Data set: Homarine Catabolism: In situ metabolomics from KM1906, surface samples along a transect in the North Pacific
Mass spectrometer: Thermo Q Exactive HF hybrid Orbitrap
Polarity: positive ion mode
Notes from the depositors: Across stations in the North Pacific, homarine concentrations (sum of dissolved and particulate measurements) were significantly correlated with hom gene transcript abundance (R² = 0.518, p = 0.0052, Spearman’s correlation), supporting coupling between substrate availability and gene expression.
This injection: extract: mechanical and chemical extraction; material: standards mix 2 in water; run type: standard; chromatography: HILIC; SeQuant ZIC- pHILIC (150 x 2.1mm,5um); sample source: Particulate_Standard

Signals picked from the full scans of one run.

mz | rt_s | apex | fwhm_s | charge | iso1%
340.348 | 347 | 3.7e4 | 10 | - | -
205.086 | 347 | 3.7e4 | 13 | - | -
239.128 | 347 | 3.0e4 | 23 | - | -
110.072 | 347 | 2.9e4 | 11 | - | -
453.005 | 347 | 2.7e4 | 10 | - | -
185.154 | 347 | 2.6e4 | 6 | - | -
424.363 | 347 | 2.6e4 | 19 | - | -
327.078 | 347 | 2.3e4 | 16 | - | -
352.036 | 347 | 2.2e4 | 10 | - | -
475.298 | 348 | 4.6e4 | 16 | - | -
164.136 | 348 | 3.5e4 | 12 | - | -
151.012 | 348 | 2.7e4 | 33 | - | -
399.359 | 348 | 2.4e4 | 11 | - | -
421.105 | 349 | 5.1e4 | 37 | - | -
125.993 | 349 | 3.2e4 | 13 | - | -
337.154 | 349 | 3.1e4 | 12 | - | -
271.016 | 349 | 2.9e4 | 7 | - | -
85.029 | 350 | 1.6e5 | 68 | - | -
60.058 | 350 | 3.7e4 | 9 | - | -
312.229 | 350 | 2.6e4 | 61 | - | -
202.144 | 351 | 3.0e4 | 32 | - | -
302.065 | 352 | 5.7e4 | 27 | - | -
138.066 | 352 | 2.8e4 | 34 | - | -
131.163 | 352 | 2.5e4 | 15 | - | -
126.434 | 352 | 3.1e4 | 4 | - | -
681.485 | 352 | 3.0e4 | 19 | - | -
65.027 | 352 | 2.2e4 | 18 | - | -
211.108 | 352 | 2.2e4 | 13 | - | -
272.258 | 352 | 2.1e4 | 8 | - | -
284.295 | 353 | 2.8e4 | 12 | - | -
153.091 | 353 | 2.5e4 | 10 | - | -
169.122 | 353 | 2.4e4 | 10 | - | -
153.077 | 353 | 2.1e4 | 14 | - | -
109.076 | 353 | 2.1e4 | 6 | - | -
219.142 | 354 | 1.0e5 | 42 | - | -
113.035 | 354 | 8.5e4 | 27 | - | -
289.041 | 354 | 4.4e4 | 42 | - | -
267.059 | 354 | 3.8e4 | 12 | - | -
235.081 | 354 | 2.8e4 | 31 | - | -
203.184 | 354 | 2.6e4 | 20 | - | -
409.083 | 354 | 2.5e4 | 20 | - | -
469.939 | 354 | 2.3e4 | 27 | - | -
149.117 | 354 | 2.2e4 | 5 | - | -
337.330 | 355 | 2.5e4 | 13 | - | -
142.004 | 357 | 2.4e4 | 7 | - | -
191.164 | 357 | 2.3e4 | 17 | - | -
371.032 | 358 | 3.1e4 | 33 | - | -
116.053 | 358 | 2.5e4 | 19 | - | -
336.311 | 358 | 2.2e4 | 38 | - | -
174.113 | 359 | 2.9e4 | 44 | - | -
155.118 | 359 | 2.7e4 | 32 | - | -
117.103 | 359 | 2.2e4 | 23 | - | -
61.049 | 359 | 2.2e4 | 12 | - | -
197.129 | 359 | 2.2e4 | 15 | - | -
261.121 | 360 | 4.8e4 | 54 | - | -
257.153 | 360 | 3.5e4 | 16 | - | -
156.102 | 360 | 2.5e4 | 21 | - | -
193.159 | 360 | 2.4e4 | 26 | - | -
60.058 | 362 | 3.4e4 | 9 | - | -
709.515 | 362 | 3.2e4 | 20 | - | -
359.205 | 362 | 2.4e4 | 7 | - | -
211.169 | 362 | 2.9e4 | 10 | - | -
160.133 | 362 | 2.6e4 | 35 | - | -
354.337 | 362 | 2.1e4 | 12 | - | -
147.984 | 363 | 3.5e4 | 29 | - | -
97.065 | 363 | 3.4e4 | 86 | - | -
268.129 | 363 | 3.3e4 | 35 | - | -
324.217 | 363 | 3.1e4 | 65 | - | -
208.935 | 363 | 2.6e4 | 24 | - | -
154.086 | 363 | 2.4e4 | 45 | - | -
252.109 | 364 | 1.3e5 | 4 | - | -
206.139 | 364 | 8.0e4 | 8 | - | -
357.967 | 364 | 3.2e4 | 28 | - | -
148.112 | 364 | 2.9e4 | 5 | - | -
232.155 | 364 | 2.2e4 | 5 | - | -
262.105 | 365 | 8.7e4 | 17 | - | -
186.186 | 365 | 2.6e4 | 5 | - | -
269.107 | 365 | 2.3e4 | 11 | - | -
215.164 | 365 | 2.1e4 | 15 | - | -
112.062 | 366 | 7.0e4 | 18 | - | -
82.053 | 366 | 3.6e4 | 55 | - | -
399.395 | 366 | 2.2e4 | 19 | - | -
271.017 | 366 | 2.2e4 | 16 | - | -
214.180 | 367 | 2.7e4 | 45 | - | -
96.056 | 367 | 2.6e4 | 20 | - | -
286.117 | 367 | 2.5e4 | 42 | - | -
73.085 | 368 | 2.3e4 | 8 | - | -
117.111 | 368 | 2.2e4 | 15 | - | -
332.186 | 369 | 3.9e4 | 42 | - | -
330.264 | 369 | 3.2e4 | 48 | - | -
73.065 | 369 | 2.7e4 | 42 | - | -
172.153 | 369 | 2.5e4 | 29 | - | -
120.056 | 369 | 2.2e4 | 14 | - | -
304.248 | 370 | 2.8e4 | 18 | - | -
155.107 | 370 | 2.7e4 | 4 | - | -
290.252 | 370 | 2.3e4 | 16 | - | -
122.060 | 370 | 2.1e4 | 20 | - | -
189.114 | 371 | 5.7e4 | 195 | - | -
239.149 | 371 | 3.1e4 | 30 | - | -
140.126 | 371 | 3.1e4 | 28 | - | -
359.205 | 371 | 2.6e4 | 22 | - | -
380.337 | 371 | 2.5e4 | 20 | - | -
278.203 | 371 | 2.4e4 | 15 | - | -
60.058 | 372 | 3.9e4 | 7 | - | -
137.130 | 372 | 3.8e4 | 31 | - | -
227.306 | 372 | 2.1e4 | 11 | - | -
356.280 | 372 | 2.1e4 | 18 | - | -
474.894 | 372 | 3.5e4 | 32 | - | -
227.201 | 372 | 3.1e4 | 53 | - | -
123.117 | 372 | 2.4e4 | 29 | - | -
136.962 | 372 | 2.3e4 | 9 | - | -
126.075 | 373 | 5.7e4 | 11 | - | -
106.053 | 373 | 4.7e4 | 26 | - | -
288.253 | 373 | 2.3e4 | 18 | - | -
111.056 | 374 | 4.0e4 | 21 | - | -
65.027 | 375 | 2.2e4 | 7 | - | -
278.212 | 376 | 2.6e4 | 25 | - | -
99.092 | 376 | 2.5e4 | 15 | - | -
322.295 | 376 | 2.2e4 | 17 | - | -
60.058 | 377 | 3.5e4 | 5 | - | -
215.164 | 377 | 2.4e4 | 8 | - | -
68.050 | 377 | 2.1e4 | 16 | - | -
437.374 | 378 | 2.9e4 | 22 | - | -
354.337 | 378 | 2.6e4 | 13 | - | -
230.175 | 379 | 3.7e4 | 72 | - | -
167.107 | 379 | 3.1e4 | 31 | - | -
415.211 | 379 | 2.5e4 | 15 | - | -
142.086 | 379 | 2.4e4 | 10 | - | -
334.311 | 379 | 2.4e4 | 48 | - | -
300.202 | 379 | 2.4e4 | 5 | - | -
171.102 | 379 | 2.1e4 | 7 | - | -
216.095 | 380 | 3.8e4 | 15 | - | -
125.082 | 380 | 2.8e4 | 32 | - | -
225.146 | 381 | 3.6e4 | 33 | - | -
184.108 | 381 | 3.3e4 | 24 | - | -
153.127 | 381 | 2.5e4 | 7 | - | -
166.050 | 381 | 2.3e4 | 37 | - | -
252.109 | 382 | 8.1e4 | 4 | - | -
175.002 | 382 | 8.0e4 | 30 | - | -
227.302 | 382 | 3.4e4 | 26 | - | -
226.211 | 382 | 3.0e4 | 7 | - | -
258.279 | 382 | 2.9e4 | 18 | - | -
125.096 | 382 | 2.9e4 | 44 | - | -
327.078 | 382 | 2.6e4 | 32 | - | -
302.306 | 382 | 2.6e4 | 36 | - | -
382.130 | 382 | 2.4e4 | 13 | - | -
113.079 | 382 | 2.3e4 | 11 | - | -
273.084 | 382 | 7.4e4 | 20 | - | -
294.206 | 382 | 3.9e4 | 55 | - | -
181.010 | 382 | 3.9e4 | 22 | - | -
536.166 | 382 | 3.4e4 | 44 | - | -
123.117 | 382 | 2.6e4 | 5 | - | -
158.165 | 382 | 2.5e4 | 13 | - | -
318.300 | 382 | 2.5e4 | 36 | - | -
178.072 | 383 | 1.1e5 | 31 | - | -
438.379 | 383 | 3.9e4 | 18 | - | -
143.154 | 383 | 3.1e4 | 26 | - | -
166.086 | 383 | 2.3e4 | 8 | - | -
97.017 | 383 | 2.1e4 | 8 | - | -
344.299 | 384 | 2.8e4 | 22 | - | -
248.164 | 384 | 2.7e4 | 31 | - | -
329.121 | 384 | 2.2e4 | 10 | - | -
160.031 | 385 | 8.2e4 | 22 | - | -
139.050 | 386 | 1.1e5 | 39 | - | -
374.024 | 386 | 5.1e4 | 21 | - | -
400.888 | 386 | 3.8e4 | 33 | - | -
241.112 | 386 | 3.6e4 | 32 | - | -
367.179 | 386 | 3.1e4 | 26 | - | -
119.036 | 387 | 1.2e5 | 31 | - | -
252.109 | 387 | 1.1e5 | 5 | - | -
110.035 | 387 | 1.1e5 | 32 | - | -
200.054 | 387 | 8.7e4 | 25 | - | -
352.042 | 387 | 4.6e4 | 34 | - | -
121.065 | 387 | 3.8e4 | 17 | - | -
224.114 | 387 | 3.5e4 | 23 | - | -
172.153 | 387 | 3.2e4 | 5 | - | -
164.079 | 387 | 2.4e4 | 14 | - | -
344.316 | 387 | 2.3e4 | 10 | - | -
110.060 | 387 | 2.2e4 | 22 | - | -
381.384 | 387 | 2.1e4 | 8 | - | -
151.012 | 388 | 3.7e4 | 15 | - | -
93.045 | 388 | 3.4e4 | 24 | - | -
210.135 | 389 | 1.4e5 | 32 | - | -
452.139 | 389 | 5.6e4 | 16 | - | -
137.463 | 389 | 4.3e4 | 12 | - | -
60.058 | 389 | 4.1e4 | 6 | - | -
136.630 | 389 | 4.0e4 | 26 | - | -
117.055 | 389 | 2.5e4 | 24 | - | -
89.108 | 390 | 1.4e5 | 55 | - | -
195.099 | 390 | 3.6e4 | 32 | - | -
128.954 | 390 | 2.5e4 | 24 | - | -
68.050 | 390 | 2.4e4 | 18 | - | -
207.088 | 390 | 2.3e4 | 12 | - | -
183.101 | 391 | 7.4e4 | 31 | - | -
244.264 | 391 | 3.6e4 | 40 | - | -
60.058 | 391 | 3.3e4 | 5 | - | -
97.065 | 392 | 3.8e4 | 33 | - | -
121.966 | 392 | 2.5e4 | 28 | - | -
149.117 | 392 | 2.2e4 | 5 | - | -
111.067 | 392 | 2.2e4 | 6 | - | -
251.223 | 392 | 2.2e4 | 12 | - | -
89.071 | 392 | 5.6e4 | 42 | - | -
659.113 | 392 | 4.6e4 | 26 | - | -
393.068 | 392 | 4.5e4 | 24 | - | -
338.145 | 392 | 3.4e4 | 28 | - | -
147.077 | 392 | 2.8e4 | 15 | - | -
437.346 | 392 | 2.7e4 | 7 | - | -
158.986 | 392 | 2.3e4 | 18 | - | -
264.160 | 392 | 2.3e4 | 6 | - | -
153.091 | 392 | 2.1e4 | 6 | - | -
155.118 | 393 | 4.1e4 | 6 | - | -
288.253 | 393 | 2.6e4 | 15 | - | -
275.277 | 393 | 2.6e4 | 44 | - | -
184.058 | 393 | 2.2e4 | 6 | - | -
182.165 | 394 | 4.0e4 | 30 | - | -
202.144 | 394 | 3.3e4 | 19 | - | -
234.134 | 394 | 2.7e4 | 11 | - | -
123.081 | 394 | 2.6e4 | 13 | - | -
239.149 | 394 | 2.5e4 | 9 | - | -
117.066 | 394 | 2.3e4 | 15 | - | -
399.109 | 394 | 2.3e4 | 14 | - | -
73.085 | 394 | 2.3e4 | 10 | - | -
123.117 | 394 | 2.2e4 | 5 | - | -
466.099 | 395 | 1.1e5 | 23 | - | -
64.017 | 395 | 3.7e4 | 21 | - | -
415.212 | 395 | 2.5e4 | 6 | - | -
148.112 | 396 | 2.8e4 | 26 | - | -
340.394 | 396 | 2.7e4 | 36 | - | -
232.108 | 397 | 9.5e4 | 21 | - | -
318.155 | 397 | 7.6e4 | 19 | - | -
249.135 | 397 | 7.6e4 | 33 | - | -
437.375 | 397 | 2.9e4 | 10 | - | -
83.050 | 397 | 2.2e4 | 12 | - | -
663.454 | 398 | 3.3e4 | 23 | - | -
353.200 | 398 | 2.6e4 | 12 | - | -
226.211 | 398 | 2.5e4 | 5 | - | -
170.154 | 398 | 2.4e4 | 22 | - | -
198.128 | 399 | 3.1e4 | 14 | - | -
139.112 | 399 | 2.8e4 | 48 | - | -
117.111 | 399 | 2.6e4 | 9 | - | -
286.117 | 399 | 2.4e4 | 7 | - | -
453.369 | 399 | 2.3e4 | 8 | - | -
73.065 | 400 | 2.9e4 | 14 | - | -
580.041 | 401 | 4.3e4 | 25 | - | -
89.060 | 401 | 3.8e4 | 44 | - | -
60.058 | 401 | 3.6e4 | 8 | - | -
193.134 | 401 | 2.8e4 | 17 | - | -
125.082 | 401 | 2.3e4 | 12 | - | -
352.197 | 401 | 1.0e5 | 30 | - | -
126.055 | 401 | 4.5e4 | 38 | - | -
169.122 | 401 | 2.8e4 | 22 | - | -
525.057 | 401 | 2.2e4 | 9 | - | -
65.027 | 401 | 2.1e4 | 6 | - | -
332.065 | 402 | 9.5e4 | 23 | - | -
384.403 | 403 | 5.4e4 | 45 | - | -
500.023 | 403 | 3.0e4 | 13 | - | -
107.086 | 403 | 3.0e4 | 30 | - | -
244.264 | 403 | 2.9e4 | 6 | - | -
625.098 | 404 | 3.7e4 | 18 | - | -
246.243 | 404 | 3.3e4 | 55 | - | -
211.108 | 404 | 3.1e4 | 37 | - | -
139.058 | 404 | 2.9e4 | 23 | - | -
541.148 | 405 | 1.3e5 | 15 | - | -
408.037 | 405 | 1.1e5 | 25 | - | -
145.986 | 405 | 5.6e4 | 66 | - | -
227.183 | 405 | 5.2e4 | 93 | - | -
127.148 | 405 | 4.5e4 | 5 | - | -
168.066 | 405 | 4.0e4 | 21 | - | -
144.077 | 405 | 3.6e4 | 14 | - | -
170.027 | 405 | 3.1e4 | 22 | - | -
148.988 | 405 | 2.9e4 | 7 | - | -
226.053 | 406 | 4.6e4 | 21 | - | -
236.113 | 406 | 3.9e4 | 11 | - | -
478.041 | 407 | 8.9e4 | 18 | - | -
245.096 | 407 | 5.0e4 | 72 | - | -
352.172 | 407 | 4.8e4 | 8 | - | -
157.170 | 407 | 4.8e4 | 27 | - | -
199.181 | 407 | 4.4e4 | 14 | - | -
144.102 | 407 | 4.2e4 | 17 | - | -
188.128 | 407 | 4.1e4 | 41 | - | -
112.095 | 407 | 3.0e4 | 10 | - | -
379.137 | 408 | 1.2e5 | 13 | - | -
80.050 | 408 | 1.0e5 | 98 | - | -
60.058 | 408 | 4.7e4 | 11 | - | -
227.304 | 408 | 3.9e4 | 4 | - | -
140.126 | 408 | 3.7e4 | 36 | - | -
542.151 | 408 | 3.6e4 | 4 | - | -
257.153 | 408 | 3.6e4 | 18 | - | -
248.089 | 409 | 8.7e4 | 11 | - | -
441.103 | 409 | 7.5e4 | 13 | - | -
318.951 | 409 | 7.2e4 | 13 | - | -
105.045 | 409 | 6.5e4 | 49 | - | -
426.153 | 409 | 5.1e4 | 11 | - | -
195.088 | 409 | 4.9e4 | 32 | - | -
100.040 | 409 | 4.3e4 | 29 | - | -
68.025 | 409 | 4.2e4 | 5 | - | -
209.154 | 409 | 3.4e4 | 4 | - | -
95.061 | 410 | 1.6e5 | 20 | - | -
338.161 | 410 | 1.3e5 | 20 | - | -
365.205 | 410 | 1.1e5 | 13 | - | -
96.056 | 410 | 1.0e5 | 8 | - | -
97.040 | 410 | 8.2e4 | 13 | - | -
251.991 | 410 | 5.3e4 | 12 | - | -
227.175 | 410 | 4.8e4 | 95 | - | -
86.097 | 410 | 4.5e4 | 18 | - | -
174.113 | 410 | 3.8e4 | 8 | - | -
97.051 | 410 | 3.2e4 | 5 | - | -
69.045 | 410 | 1.3e5 | 25 | - | -
110.072 | 410 | 7.2e4 | 5 | - | -
107.061 | 410 | 4.8e4 | 8 | - | -
296.123 | 410 | 4.6e4 | 15 | - | -
209.013 | 410 | 4.5e4 | 6 | - | -
84.081 | 410 | 4.3e4 | 5 | - | -
369.430 | 410 | 3.5e4 | 5 | - | -
98.072 | 411 | 9.0e4 | 35 | - | -
158.118 | 411 | 5.5e4 | 16 | - | -
87.056 | 411 | 5.4e4 | 28 | - | -
391.961 | 411 | 5.3e4 | 121 | - | -
77.039 | 411 | 3.8e4 | 23 | - | -
503.119 | 412 | 1.3e5 | 14 | - | -
212.074 | 412 | 1.2e5 | 43 | - | -
203.139 | 412 | 7.0e4 | 7 | - | -
189.114 | 412 | 5.9e4 | 16 | - | -
384.359 | 412 | 4.6e4 | 63 | - | -
464.081 | 412 | 4.2e4 | 16 | - | -
241.155 | 413 | 1.1e5 | 247 | - | -
343.154 | 413 | 7.7e4 | 79 | - | -
341.159 | 413 | 7.7e4 | 14 | - | -
239.113 | 413 | 5.2e4 | 19 | - | -
111.056 | 413 | 5.1e4 | 13 | - | -
127.148 | 413 | 4.6e4 | 8 | - | -
112.359 | 413 | 4.1e4 | 6 | - | -
435.106 | 414 | 8.6e4 | 12 | - | -
151.097 | 414 | 5.1e4 | 18 | - | -
66.035 | 414 | 3.7e4 | 17 | - | -
248.170 | 415 | 1.3e5 | 237 | - | -
325.114 | 415 | 7.2e4 | 22 | - | -
170.118 | 415 | 6.1e4 | 14 | - | -
323.139 | 415 | 5.3e4 | 13 | - | -
342.151 | 415 | 4.1e4 | 5 | - | -
168.099 | 416 | 9.5e4 | 17 | - | -
184.181 | 416 | 5.4e4 | 11 | - | -
178.123 | 416 | 5.3e4 | 16 | - | -
204.123 | 416 | 4.6e4 | 24 | - | -
227.298 | 417 | 8.1e4 | 18 | - | -
111.743 | 418 | 9.1e4 | 14 | - | -
112.359 | 418 | 7.9e4 | 7 | - | -
223.977 | 418 | 5.5e4 | 16 | - | -
182.165 | 418 | 5.4e4 | 18 | - | -
103.956 | 418 | 4.4e4 | 21 | - | -
313.143 | 419 | 1.5e5 | 376 | - | -
126.702 | 419 | 9.0e4 | 21 | - | -
127.446 | 419 | 9.0e4 | 15 | - | -
271.274 | 419 | 6.4e4 | 75 | - | -
233.112 | 419 | 5.1e4 | 45 | - | -
60.058 | 419 | 4.5e4 | 14 | - | -
114.057 | 419 | 7.3e4 | 22 | - | -
171.138 | 420 | 5.8e4 | 23 | - | -
149.014 | 420 | 4.6e4 | 6 | - | -
87.045 | 421 | 1.4e5 | 24 | - | -
128.079 | 421 | 1.1e5 | 23 | - | -
101.071 | 421 | 5.8e4 | 28 | - | -
464.081 | 421 | 5.4e4 | 6 | - | -
235.913 | 421 | 5.3e4 | 38 | - | -
217.089 | 421 | 5.1e4 | 24 | - | -
105.034 | 421 | 4.5e4 | 12 | - | -
185.173 | 421 | 4.4e4 | 11 | - | -
75.100 | 422 | 1.5e5 | 153 | - | -
119.069 | 422 | 1.5e5 | 248 | - | -
129.102 | 422 | 6.1e4 | 28 | - | -
198.185 | 422 | 5.4e4 | 12 | - | -
384.359 | 422 | 4.0e4 | 6 | - | -
153.077 | 423 | 1.3e5 | 25 | - | -
170.104 | 423 | 8.1e4 | 21 | - | -
449.385 | 423 | 7.5e4 | 19 | - | -
312.040 | 423 | 6.7e4 | 6 | - | -
112.359 | 423 | 6.5e4 | 11 | - | -
392.288 | 423 | 5.9e4 | 23 | - | -
194.997 | 423 | 5.2e4 | 7 | - | -
67.030 | 423 | 4.8e4 | 9 | - | -
362.031 | 424 | 1.1e5 | 22 | - | -
136.051 | 424 | 8.2e4 | 19 | - | -
216.095 | 424 | 7.6e4 | 29 | - | -
156.014 | 424 | 6.6e4 | 15 | - | -
135.067 | 424 | 6.5e4 | 25 | - | -
96.028 | 425 | 4.6e4 | 9 | - | -
290.269 | 426 | 8.7e4 | 118 | - | -
103.087 | 427 | 5.3e4 | 20 | - | -
406.165 | 428 | 6.4e4 | 21 | - | -
234.185 | 428 | 4.8e4 | 35 | - | -
226.053 | 428 | 4.6e4 | 34 | - | -
91.030 | 428 | 1.2e5 | 47 | - | -
84.064 | 428 | 7.0e4 | 26 | - | -
391.961 | 428 | 6.3e4 | 49 | - | -
211.094 | 428 | 5.6e4 | 22 | - | -
115.095 | 428 | 5.0e4 | 20 | - | -
173.129 | 428 | 4.8e4 | 21 | - | -
419.316 | 428 | 4.8e4 | 31 | - | -
212.164 | 428 | 4.5e4 | 38 | - | -
109.102 | 428 | 4.4e4 | 27 | - | -
